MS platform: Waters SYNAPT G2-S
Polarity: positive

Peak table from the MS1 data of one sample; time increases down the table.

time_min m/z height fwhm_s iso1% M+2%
21.46 309.321 3.6e2 6 - -
21.46 305.887 3.5e2 2 - -
21.46 240.984 2.9e2 1 - -
21.46 746.547 3.6e2 4 50 -
21.46 584.460 2.1e2 2 - -
21.47 171.146 2.8e2 1 - -
21.47 659.497 2.6e2 3 - -
21.47 325.209 3.8e2 4 - -
21.47 314.875 2.9e2 4 - -
21.48 429.308 2.3e2 1 - -
21.48 198.156 2.3e2 5 - -
21.48 398.246 2.1e2 8 - -
21.52 141.003 2.5e2 6 - -
21.52 260.951 2.4e2 4 - -
21.52 199.176 2.3e2 11 - -
21.52 331.206 3.7e2 2 41 -
21.52 615.474 2.6e2 2 - -
21.52 124.022 2.3e2 21 - -
21.52 571.449 2.2e2 3 - -
21.53 448.243 2.4e2 5 - -
21.54 834.594 2.1e2 8 - -
21.54 286.331 2.1e2 6 - -
21.54 387.243 2.5e2 8 - -
21.54 320.233 2.4e2 6 - -
21.54 505.258 2.2e2 10 - -
21.55 239.143 3.1e2 3 - -
21.55 355.279 2.5e2 7 - -
21.55 316.980 2.3e2 2 - -
21.55 257.963 3.6e2 3 - -
21.55 429.305 3.1e2 1 - -
21.55 359.232 2.6e2 5 - -
21.55 171.146 2.4e2 6 - -
21.55 283.212 2.1e2 2 - -
21.56 702.521 4.0e2 12 45 -
21.56 746.541 3.2e2 2 - -
21.56 295.218 3.0e2 4 - -
21.56 99.977 2.7e2 3 - -
21.58 331.212 3.5e2 2 - -
21.58 306.219 2.4e2 3 - -
21.59 503.409 3.3e2 4 - -
21.59 103.074 2.5e2 4 - -
21.59 790.569 2.5e2 4 - -
21.59 175.129 3.4e2 6 - -
21.59 241.233 2.2e2 6 - -
21.59 309.319 2.3e2 3 - -
21.60 424.355 3.3e2 2 - -
21.61 658.501 4.0e2 1 - -
21.61 195.119 3.4e2 3 - -
21.61 330.246 2.7e2 5 - -
21.61 517.206 2.4e2 1 - -
21.61 240.982 2.2e2 4 - -
21.62 342.088 2.4e2 7 - -
21.62 443.325 2.1e2 8 - -
21.62 514.288 2.7e2 1 - -
21.62 335.336 2.5e2 4 - -
21.62 438.369 3.0e2 7 - -
21.62 447.252 2.6e2 1 - -
21.62 806.042 2.3e2 4 - -
21.63 571.452 2.1e2 2 - -
21.63 309.321 2.5e2 5 - -
21.63 461.265 2.2e2 6 - -
21.63 143.016 2.1e2 4 - -
21.63 171.111 2.1e2 4 - -
21.63 333.328 3.4e2 2 - -
21.63 659.505 2.8e2 2 - -
21.64 504.312 2.0e2 13 - -
21.65 553.271 4.3e2 5 - -
21.65 770.101 3.3e2 2 - -
21.65 593.186 4.1e2 6 - -
21.65 299.336 4.1e2 3 - -
21.65 371.321 3.9e2 1 - -
21.65 323.075 3.3e2 3 - -
21.65 533.167 3.1e2 4 - -
21.65 746.541 2.8e2 3 - -
21.65 429.310 2.8e2 5 - -
21.65 325.203 2.3e2 2 - -
21.65 482.391 3.4e2 2 - -
21.65 351.895 2.1e2 2 - -
21.66 553.265 2.3e2 2 - -
21.66 658.499 3.9e2 1 - -
21.66 325.209 3.5e2 8 - -
21.66 790.580 2.5e2 3 - -
21.67 503.313 3.7e2 11 - -
21.67 159.997 2.7e2 4 - -
21.67 314.874 2.5e2 1 - -
21.67 171.109 2.4e2 5 - -
21.67 438.369 2.2e2 11 - -
21.68 305.887 3.8e2 2 - -
21.68 615.473 3.5e2 3 - -
21.68 443.325 2.6e2 3 - -
21.68 167.151 2.4e2 1 - -
21.68 818.119 3.4e2 3 - -
21.68 308.703 3.3e2 2 - -
21.71 239.144 2.6e2 4 - -
21.71 790.568 2.6e2 4 - -
21.71 325.203 2.4e2 3 - -
21.72 283.211 3.0e2 6 - -
21.72 828.038 2.9e2 5 - -
21.72 343.221 2.2e2 6 - -
21.74 848.069 2.4e2 5 - -
